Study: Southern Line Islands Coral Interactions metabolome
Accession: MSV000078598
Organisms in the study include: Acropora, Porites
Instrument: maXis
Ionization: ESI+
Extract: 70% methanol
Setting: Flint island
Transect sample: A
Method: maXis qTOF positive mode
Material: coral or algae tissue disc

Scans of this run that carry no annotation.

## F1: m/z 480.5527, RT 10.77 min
125.0939  58, 125.1318  54, 147.0139  50, 177.0434  43, 197.1117  53, 239.0897  49, 243.9213  47, 245.1133  43, 254.1521  54, 254.2862  45, 256.2982  67, 270.2868  47, 309.2444  50, 310.1621  48, 326.1661  58, 337.2088  51, 345.1711  43, 388.0902  64, 409.1790  51, 410.9928  48, 421.2776  64, 436.4929  43, 441.3082  48, 462.4928  45, 464.4854  45, 478.3043  121, 478.5363  47, 480.5496  999

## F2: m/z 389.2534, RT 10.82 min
109.0600  96, 123.0383  71, 128.1125  71, 129.0356  92, 149.0234  73, 180.1017  73, 184.0660  77, 205.0790  94, 213.1030  71, 235.1199  73, 249.1147  94, 253.0032  73, 279.1814  88, 287.1461  92, 299.3067  111, 303.2037  98, 313.1902  86, 321.2303  90, 329.2061  96, 329.2384  77, 331.2275  86, 332.1887  94, 333.1643  109, 333.2525  79, 386.3499  102, 387.2138  73, 387.2233  79, 389.2506  999

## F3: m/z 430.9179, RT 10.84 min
90.9715  237, 109.0980  216, 123.1194  221, 147.0730  226, 155.0897  210, 158.9613  999, 164.0908  210, 177.0843  231, 193.0844  242, 226.9494  568, 235.2285  252, 249.1509  226, 251.1310  226, 265.0882  205, 267.1208  221, 274.1707  216, 275.1273  252, 276.1518  263, 277.1218  252, 279.1666  216, 304.2184  200, 319.1787  242, 338.7930  342, 345.1682  231, 361.0901  210, 371.2317  221, 372.2918  205, 429.3322  205

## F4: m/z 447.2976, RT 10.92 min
100.0479  68, 107.9609  82, 135.1177  68, 149.0526  72, 158.9595  109, 167.0601  74, 178.0773  72, 178.9857  148, 181.0941  69, 188.9972  77, 191.1954  79, 221.1181  87, 237.1109  74, 243.9488  68, 250.1914  71, 251.1228  76, 274.1853  69, 277.1199  76, 293.1742  90, 307.2270  76, 319.1822  71, 363.2132  95, 385.2357  80, 417.2211  76, 444.2736  108, 445.2763  227, 445.3595  125, 447.2956  999

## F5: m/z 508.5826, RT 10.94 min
109.0994  71, 137.0984  47, 147.1171  47, 156.0735  47, 163.0706  51, 185.1503  50, 209.0802  46, 226.9482  41, 235.1288  78, 251.1258  41, 254.2808  58, 269.2962  84, 285.0921  46, 305.1092  41, 337.1807  47, 345.1808  54, 351.1678  42, 371.1685  63, 374.2740  48, 379.2425  48, 391.1581  42, 404.3600  48, 449.2362  54, 449.2742  63, 505.3355  125, 506.3342  112, 506.5680  106, 508.5796  999

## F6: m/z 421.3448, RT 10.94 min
111.0415  150, 120.0560  180, 121.0964  147, 123.0382  127, 137.0867  137, 142.0600  164, 150.9270  130, 158.9614  284, 177.0480  190, 179.0693  130, 180.1122  134, 184.9906  130, 221.1357  140, 228.1613  167, 235.1166  140, 251.0911  127, 267.1172  150, 290.1847  160, 291.2144  160, 294.1327  134, 295.1645  147, 321.2372  134, 333.1902  137, 362.2689  144, 363.2015  184, 401.2923  224, 419.2717  999, 419.3137  408

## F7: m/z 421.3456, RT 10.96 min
127.0334  391, 148.9384  283, 155.0657  304, 158.9606  371, 162.9564  270, 163.0708  310, 172.1119  290, 183.0601  331, 197.0776  317, 211.0912  270, 221.1111  371, 249.1742  567, 251.1028  385, 251.1310  351, 259.2145  297, 273.1744  277, 293.1385  270, 295.1750  358, 300.2372  290, 321.2053  270, 345.1969  324, 359.2546  391, 361.1562  290, 379.2466  290, 418.2422  304, 418.7919  338, 419.2757  999, 419.3420  317

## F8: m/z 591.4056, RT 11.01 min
111.1211  252, 112.1179  215, 151.1496  219, 171.1182  233, 177.1671  205, 179.1065  205, 191.1842  196, 195.0622  177, 237.1413  233, 265.1768  243, 271.2004  210, 282.1789  205, 321.2370  177, 337.3048  187, 355.0688  191, 377.2563  229, 415.1577  177, 434.3052  201, 501.4527  290, 503.3354  196, 529.4134  313, 531.2882  215, 557.5168  205, 588.3730  219, 588.4476  224, 588.4998  257, 589.4362  999, 589.5203  210

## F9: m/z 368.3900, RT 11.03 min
95.0840  250, 107.0881  233, 130.1255  194, 131.1538  205, 158.1596  183, 164.0790  239, 172.1668  78, 183.0656  300, 198.1157  305, 200.1972  194, 201.1587  194, 203.1425  183, 242.2449  150, 256.1633  244, 256.2589  228, 257.2923  67, 264.1637  166, 271.2830  205, 278.2744  255, 280.3502  239, 285.0153  133, 286.3071  122, 320.1255  78, 350.3594  222, 366.2469  200, 366.3663  194, 366.7422  83, 368.3880  999

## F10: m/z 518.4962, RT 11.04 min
135.1178  450, 151.0716  494, 153.8018  516, 179.1201  527, 187.0268  472, 209.0747  505, 221.1213  549, 221.1568  494, 235.0956  516, 262.2542  955, 263.1301  450, 263.2522  713, 271.3289  472, 278.1549  571, 280.2602  582, 305.1979  681, 373.7780  450, 391.3112  450, 421.2194  483, 458.4000  483, 459.2442  461, 473.3200  999, 481.2560  494, 485.7773  538, 501.3156  461, 515.3633  637, 515.4490  483, 516.5255  472

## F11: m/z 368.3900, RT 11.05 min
91.0573  582, 97.0836  481, 102.0847  506, 109.1014  493, 116.1087  556, 123.1132  696, 124.1189  405, 130.1252  531, 148.1255  556, 164.0863  405, 165.0847  455, 172.1671  594, 207.1304  594, 221.8495  493, 228.2213  506, 235.1256  443, 239.1624  417, 251.1257  481, 253.1389  392, 254.1311  468, 256.2618  999, 270.2693  430, 280.2896  481, 282.1354  455, 294.0403  569, 298.3120  455, 306.1530  620, 312.0917  582

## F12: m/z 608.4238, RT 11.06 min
155.1101  124, 158.9563  130, 193.0824  130, 226.9601  121, 257.1321  133, 262.1676  124, 263.2000  142, 273.1938  158, 283.2566  139, 333.2411  139, 338.3475  148, 350.1650  130, 357.2099  124, 371.2455  124, 408.2596  136, 425.2150  130, 437.3094  127, 439.3181  152, 520.5749  130, 522.6115  124, 545.3782  130, 562.3792  155, 604.8884  124, 605.3843  269, 605.4196  254, 606.3909  223, 606.5981  124, 608.4193  999

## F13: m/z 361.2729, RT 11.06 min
121.1020  648, 166.0965  592, 167.1113  629, 177.0850  666, 188.9067  463, 190.1590  703, 192.1652  796, 213.0998  740, 221.1178  536, 238.0310  888, 238.1109  148, 243.1002  518, 269.2961  888, 271.3348  167, 274.1816  740, 275.1284  777, 290.1656  814, 291.1565  555, 301.1649  610, 303.1513  610, 305.1994  463, 305.2620  518, 314.1945  333, 357.1949  610, 359.2170  999, 359.3046  592

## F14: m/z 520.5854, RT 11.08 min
95.0703  47, 95.0859  58, 132.9906  51, 137.0472  44, 150.0262  44, 155.0261  48, 188.0762  46, 191.1721  44, 232.1050  48, 237.1416  43, 253.1551  45, 263.1261  51, 270.3085  74, 291.1532  46, 334.9952  43, 401.2763  47, 405.3175  43, 419.4195  45, 451.2625  49, 459.2353  43, 459.3078  52, 460.3706  49, 517.4588  77, 518.2964  80, 518.3405  57, 518.4579  101, 518.5577  135, 520.5802  999

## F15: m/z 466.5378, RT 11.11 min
105.9525  55, 111.1156  63, 145.1018  55, 165.0858  72, 166.0924  68, 172.1120  59, 211.0952  60, 235.1367  62, 238.1094  55, 243.2818  70, 245.0858  82, 280.1582  54, 282.3045  68, 283.3154  55, 294.1379  56, 295.1561  62, 297.1256  64, 331.2139  52, 333.3378  54, 360.3416  56, 399.1639  54, 420.3108  54, 425.1111  55, 433.8354  54, 463.3015  84, 463.4189  64, 464.3040  71, 466.5343  999

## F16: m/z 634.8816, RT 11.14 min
90.9779  55, 123.0387  66, 136.1125  55, 158.9629  197, 175.1259  59, 177.1256  78, 226.9510  999, 231.0184  75, 235.1298  72, 237.1577  55, 292.2458  63, 294.7965  57, 294.9318  80, 333.2717  76, 344.1069  66, 352.3602  58, 362.9255  84, 392.2460  58, 427.3278  76, 440.7732  67, 451.2315  68, 460.4234  57, 520.5773  57, 603.4578  55, 631.5095  84, 632.5504  88, 632.5825  79, 633.3124  82

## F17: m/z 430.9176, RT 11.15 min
90.9379  232, 90.9749  279, 94.0833  197, 123.0849  236, 134.9999  210, 137.1104  219, 149.0188  180, 150.1069  244, 158.9629  999, 160.1006  266, 160.9707  189, 182.8962  176, 198.1355  189, 203.1002  189, 206.9477  189, 210.0835  193, 226.9483  360, 227.1408  171, 240.1616  184, 243.1257  189, 279.1253  279, 295.1892  189, 297.3339  176, 301.1317  180, 311.2914  261, 329.2355  193, 375.2228  171, 429.2466  356

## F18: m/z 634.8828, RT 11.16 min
109.1020  69, 115.0733  77, 158.8739  90, 158.9623  184, 204.0857  59, 207.1396  59, 226.9510  999, 227.9519  67, 228.9503  73, 253.8559  69, 265.1840  59, 268.1027  62, 277.1899  59, 294.9341  67, 305.1865  85, 323.1351  69, 335.1925  62, 347.2483  60, 410.2299  75, 431.3829  62, 457.2973  69, 487.8066  69, 522.3832  63, 553.4606  59, 571.3438  65, 579.5054  65, 631.5701  88, 632.5532  105

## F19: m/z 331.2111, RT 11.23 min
103.0113  777, 110.0654  644, 111.0806  999, 121.0890  622, 191.1087  910, 214.1312  444, 219.0995  710, 240.2704  799, 259.1517  644, 260.9492  844, 264.1712  888, 271.1496  666, 273.1098  799, 275.1663  799, 275.2488  799, 276.1643  555, 317.9151  688, 329.1819  266, 329.3661  311

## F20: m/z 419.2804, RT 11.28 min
109.1040  494, 123.0430  473, 135.0832  473, 136.1077  526, 139.0728  526, 155.0685  463, 169.0498  505, 193.0830  547, 202.8875  442, 217.0792  505, 238.7816  473, 245.1068  557, 251.2053  526, 263.1265  873, 282.1530  494, 309.1599  484, 320.2184  463, 327.7816  494, 347.1927  484, 351.1688  599, 377.2730  452, 402.3423  494, 417.1730  484, 417.2087  515, 417.2507  767, 417.2938  999, 417.3429  494, 417.3712  789

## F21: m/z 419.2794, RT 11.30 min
90.9813  175, 117.0415  175, 137.1030  195, 161.0864  175, 165.1308  187, 193.0825  162, 211.1314  162, 217.1636  175, 223.8671  215, 249.1895  207, 250.8639  187, 258.1833  166, 265.1443  158, 275.1944  183, 285.0617  171, 293.1331  195, 318.2046  183, 342.3132  183, 351.2311  203, 360.2069  162, 360.2560  219, 360.3354  162, 403.3118  166, 417.2461  219, 417.2992  256, 417.3251  231, 417.3349  276, 419.2740  999

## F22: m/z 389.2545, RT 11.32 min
80.0281  541, 123.0423  505, 124.1199  494, 153.1256  470, 163.1210  541, 167.0697  445, 179.0714  999, 188.9829  686, 198.9956  457, 200.0696  457, 203.1019  590, 210.1487  505, 220.0590  494, 221.1440  445, 243.8357  590, 283.1387  529, 287.1436  470, 291.0778  505, 315.2390  470, 317.1964  541, 329.1688  578, 329.2374  470, 329.2771  614, 333.1241  482, 333.2040  566, 347.1908  541, 347.9256  470, 387.2920  505

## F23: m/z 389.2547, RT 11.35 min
105.0646  47, 123.1199  43, 127.1118  63, 193.0852  86, 195.0914  44, 219.0215  53, 249.1111  78, 252.1488  52, 254.1440  59, 257.1483  67, 263.1579  48, 271.1711  68, 275.1483  44, 276.1563  54, 287.1493  51, 291.1261  63, 299.1929  54, 300.1508  57, 317.1937  43, 319.1536  46, 320.2190  43, 329.1897  107, 333.1577  54, 333.2413  47, 372.1514  59, 381.1326  51, 387.2369  246, 389.2498  999

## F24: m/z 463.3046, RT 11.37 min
123.0400  263, 137.0559  240, 173.0760  251, 177.0845  257, 181.1067  251, 219.0914  274, 235.1188  365, 237.1221  291, 237.1497  246, 242.2870  274, 257.1186  246, 263.1216  291, 269.1385  246, 279.1139  251, 279.1686  257, 313.0941  251, 349.1627  303, 361.1433  246, 375.2457  274, 390.2636  285, 403.2816  291, 419.4013  274, 443.3453  337, 444.3583  314, 460.3409  246, 461.2715  999, 461.3116  314, 461.3609  451

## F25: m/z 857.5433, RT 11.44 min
207.1023  90, 223.0941  92, 226.9487  277, 268.9899  97, 281.0905  94, 310.9298  99, 323.1384  97, 324.1090  86, 324.1448  86, 403.1891  86, 430.9105  120, 446.9325  90, 447.0083  97, 494.5657  134, 495.5629  136, 498.8990  139, 508.5772  231, 522.6003  86, 525.6068  86, 786.5836  101, 789.5535  999, 790.5564  754, 791.5582  221, 792.5796  92, 854.5363  85, 855.6199  88, 855.6664  92, 855.7338  109

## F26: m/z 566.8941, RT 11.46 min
74.9031  68, 133.1031  69, 137.0985  78, 151.0690  68, 158.9631  447, 172.1118  80, 190.1180  74, 226.9505  999, 227.9536  100, 237.1109  71, 261.1409  65, 268.3192  82, 288.1994  75, 289.2072  68, 295.0143  68, 303.2002  72, 347.2588  66, 379.2078  66, 476.4035  66, 510.5421  81, 520.5882  68, 530.3075  80, 548.6086  100, 563.3732  161, 564.3788  130, 564.4665  78, 564.5974  118, 565.3505  99

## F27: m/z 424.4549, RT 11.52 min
111.0771  117, 123.0404  98, 137.0611  103, 161.1345  143, 167.0625  106, 169.0908  115, 172.1091  113, 173.1395  115, 177.1248  98, 186.2234  141, 193.0880  98, 196.0616  103, 200.1960  176, 226.9572  106, 237.1414  106, 251.1857  98, 254.2836  98, 286.2932  120, 287.0143  98, 289.2138  101, 291.1261  96, 302.2164  120, 304.2962  98, 337.1697  94, 357.1461  94, 365.1501  98, 422.2722  117, 424.4501  999

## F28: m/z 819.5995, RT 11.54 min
189.0875  111, 194.0657  138, 200.9468  116, 216.9192  122, 226.9492  216, 280.1899  122, 298.2950  130, 301.1725  141, 357.1973  113, 362.2615  116, 362.9308  246, 403.2522  111, 411.2779  141, 420.9575  138, 494.5621  130, 522.5948  280, 523.5964  255, 523.6909  152, 536.5734  362, 537.5850  163, 549.5049  130, 559.5165  133, 602.3949  141, 670.4043  119, 686.4343  122, 816.5917  136, 817.5771  310, 819.5912  999

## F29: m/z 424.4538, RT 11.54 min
99.0925  134, 109.0994  126, 112.0822  142, 125.1024  120, 135.1176  129, 137.0565  115, 145.0482  112, 160.1078  134, 173.0584  112, 195.0961  118, 197.1054  112, 200.2001  263, 201.2093  145, 222.0840  112, 228.2305  238, 229.2300  200, 232.1413  118, 235.0923  142, 251.1196  131, 256.2575  181, 296.1949  123, 301.2139  123, 311.0485  134, 351.1904  123, 354.2145  115, 360.1922  145, 422.3472  148, 424.4484  999

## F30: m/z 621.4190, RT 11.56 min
132.9885  105, 133.0902  124, 135.1179  107, 137.1384  149, 163.1575  112, 213.9148  129, 217.1174  117, 226.9503  188, 237.1482  105, 257.1330  100, 281.2110  134, 295.1106  122, 297.2344  112, 318.1772  112, 368.0742  115, 506.3469  107, 521.3398  105, 522.6132  119, 529.8411  107, 547.4365  107, 552.3842  105, 555.3541  151, 577.3322  112, 619.3352  317, 619.4021  129, 619.4145  146, 619.4873  234, 621.4146  999
